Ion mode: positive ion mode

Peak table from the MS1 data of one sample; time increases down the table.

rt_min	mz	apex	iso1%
15.48	377.311	3.2e1	-
15.48	751.486	3.1e1	-
15.49	476.413	1.3e2	-
15.49	271.272	1.1e2	-
15.49	571.464	9.8e1	-
15.49	487.376	8.2e1	-
15.49	397.334	5.2e1	-
15.49	156.991	4.3e1	-
15.50	567.551	1.2e2	-
15.50	624.616	1.2e2	-
15.50	650.635	1.1e2	56
15.50	664.650	9.2e1	-
15.50	469.447	7.8e1	-
15.50	454.356	7.8e1	-
15.50	596.497	6.1e1	-
15.50	698.635	6.1e1	-
15.50	677.647	4.7e1	-
15.50	441.415	4.5e1	-
15.50	432.349	3.5e1	-
15.51	141.984	1.4e2	-
15.51	647.608	7.3e1	-
15.51	472.370	5.6e1	-
15.51	672.498	4.2e1	-
15.51	241.888	4.1e1	-
15.51	458.362	3.9e1	-
15.51	457.335	3.8e1	-
15.51	382.333	3.2e1	-
15.52	513.507	1.1e2	-
15.52	445.325	9.2e1	-
15.52	423.353	9.0e1	-
15.52	451.383	8.1e1	-
15.52	145.957	7.2e1	-
15.52	473.361	6.5e1	-
15.52	645.599	5.9e1	-
15.52	453.782	4.5e1	-
15.52	619.425	3.5e1	-
15.53	450.395	1.3e2	-
15.53	614.472	1.3e2	-
15.53	460.369	7.2e1	-
15.53	513.396	5.9e1	-
15.53	663.457	5.0e1	-
15.53	415.298	4.8e1	-
15.53	413.379	3.9e1	-
15.53	183.967	3.5e1	-
15.53	413.277	3.5e1	-
15.53	469.349	3.5e1	-
15.53	575.517	1.4e2	-
15.53	642.570	1.1e2	-
15.53	656.576	1.0e2	-
15.53	448.380	8.4e1	-
15.53	485.477	7.8e1	-
15.53	555.556	7.6e1	-
15.53	652.645	7.1e1	-
15.53	649.621	6.5e1	-
15.53	434.368	6.3e1	-
15.53	712.630	6.0e1	-
15.53	414.396	4.8e1	-
15.53	726.624	4.8e1	-
15.53	689.655	4.8e1	-
15.53	744.567	4.7e1	-
15.54	591.546	1.1e2	-
15.54	474.390	8.1e1	-
15.54	392.309	4.1e1	-
15.54	471.347	3.8e1	-
15.54	353.284	3.6e1	-
15.54	313.905	3.3e1	-
15.55	516.442	1.5e2	-
15.55	636.614	1.5e2	-
15.55	335.274	8.3e1	-
15.55	702.523	8.1e1	69
15.55	514.524	8.1e1	-
15.55	515.425	7.8e1	-
15.55	394.341	6.1e1	-
15.55	102.089	4.1e1	-
15.55	349.280	3.8e1	-
15.55	256.916	3.4e1	-
15.55	674.473	3.2e1	-
15.56	527.416	7.5e1	-
15.56	668.585	7.3e1	-
15.56	670.610	6.8e1	-
15.56	746.533	5.7e1	-
15.56	313.237	4.5e1	-
15.57	612.533	1.2e2	-
15.57	401.281	8.6e1	-
15.57	674.641	8.2e1	-
15.57	637.627	7.5e1	-
15.57	542.545	6.6e1	-
15.57	486.390	6.4e1	-
15.57	428.416	5.5e1	-
15.57	412.372	5.2e1	-
15.57	570.588	4.4e1	-
15.57	716.687	3.6e1	-
15.58	182.966	1.4e2	-
15.58	702.510	9.4e1	-
15.58	664.644	8.8e1	-
15.58	460.379	7.3e1	-
15.58	583.588	5.8e1	-
15.58	472.479	5.7e1	-
15.58	494.799	5.5e1	-
15.58	286.906	5.4e1	-
15.58	699.604	5.3e1	-
15.58	598.614	4.8e1	-
15.58	341.277	3.2e1	-
15.58	628.549	1.3e2	-
15.58	223.987	1.1e2	-
15.58	609.594	8.9e1	-
15.58	141.962	8.6e1	-
15.58	447.360	6.9e1	-
15.58	245.880	6.1e1	-
15.58	149.025	5.3e1	-
15.58	444.444	4.4e1	-
15.58	302.896	4.2e1	-
15.59	596.594	1.5e2	-
15.59	541.538	1.1e2	-
15.59	585.496	8.3e1	-
15.59	684.593	7.3e1	-
15.59	704.669	5.5e1	-
15.59	702.682	4.8e1	-
15.59	653.660	4.3e1	-
15.59	165.990	4.1e1	-
15.59	795.522	3.9e1	-
15.59	617.436	3.6e1	-
15.60	505.446	1.2e2	-
15.60	396.329	9.8e1	-
15.60	663.447	4.6e1	-
15.60	414.404	3.5e1	-
15.61	477.413	9.2e1	-
15.61	514.419	9.0e1	-
15.61	440.413	8.8e1	-
15.61	554.443	8.4e1	-
15.61	700.647	6.2e1	-
15.61	515.411	6.0e1	-
15.61	611.616	5.6e1	-
15.61	641.547	5.3e1	-
15.61	696.600	5.2e1	-
15.61	393.314	4.3e1	-
15.61	398.368	3.9e1	-
15.62	454.424	1.4e2	-
15.62	424.368	1.2e2	-
15.62	545.473	1.1e2	-
15.62	587.517	1.1e2	-
15.62	672.611	1.1e2	-
15.62	657.580	8.2e1	-
15.62	678.654	7.5e1	-
15.62	682.598	6.4e1	-
15.62	471.466	6.1e1	-
15.62	407.327	5.3e1	-
15.62	429.308	5.1e1	-
15.62	458.458	4.9e1	-
15.62	920.702	3.4e1	-
15.62	395.213	3.3e1	-
15.62	413.385	3.2e1	-
15.63	644.596	1.3e2	-
15.63	455.423	7.0e1	-
15.63	291.249	5.2e1	-
15.63	619.419	4.6e1	-
15.64	571.474	1.1e2	-
15.64	437.368	7.7e1	-
15.64	357.256	6.4e1	-
15.64	584.600	5.6e1	-
15.64	420.348	5.1e1	-
15.64	392.315	3.5e1	-
15.64	598.516	1.5e2	-
15.64	366.312	7.5e1	-
15.64	597.598	6.9e1	-
15.64	486.489	6.7e1	-
15.65	533.480	1.5e2	-
15.65	451.393	8.6e1	-
15.65	631.574	8.0e1	-
15.65	514.516	6.5e1	-
15.65	461.374	6.3e1	-
15.65	407.331	5.6e1	-
15.65	472.371	4.7e1	-
15.65	706.701	4.2e1	-
15.65	395.219	3.1e1	-
15.66	589.528	1.4e2	-
15.66	559.484	1.2e2	-
15.66	650.638	1.2e2	-
15.66	380.321	7.7e1	-
15.66	459.339	6.5e1	-
15.66	471.459	5.8e1	-
15.66	570.584	5.6e1	-
15.66	339.342	4.1e1	-
15.67	410.351	1.3e2	-
15.67	624.616	1.3e2	-
15.67	642.557	1.2e2	-
15.67	599.508	1.0e2	-
15.67	676.641	9.6e1	-
15.67	141.959	8.1e1	-
15.67	616.451	6.3e1	-
15.67	472.471	6.0e1	-
15.67	455.345	5.0e1	-
15.67	363.279	4.8e1	-
15.67	714.666	4.3e1	-
15.67	406.332	4.3e1	-
15.68	541.538	1.0e2	-
15.68	609.601	9.8e1	-
15.68	569.567	8.7e1	-
15.68	449.372	7.8e1	-
15.68	443.331	7.5e1	-
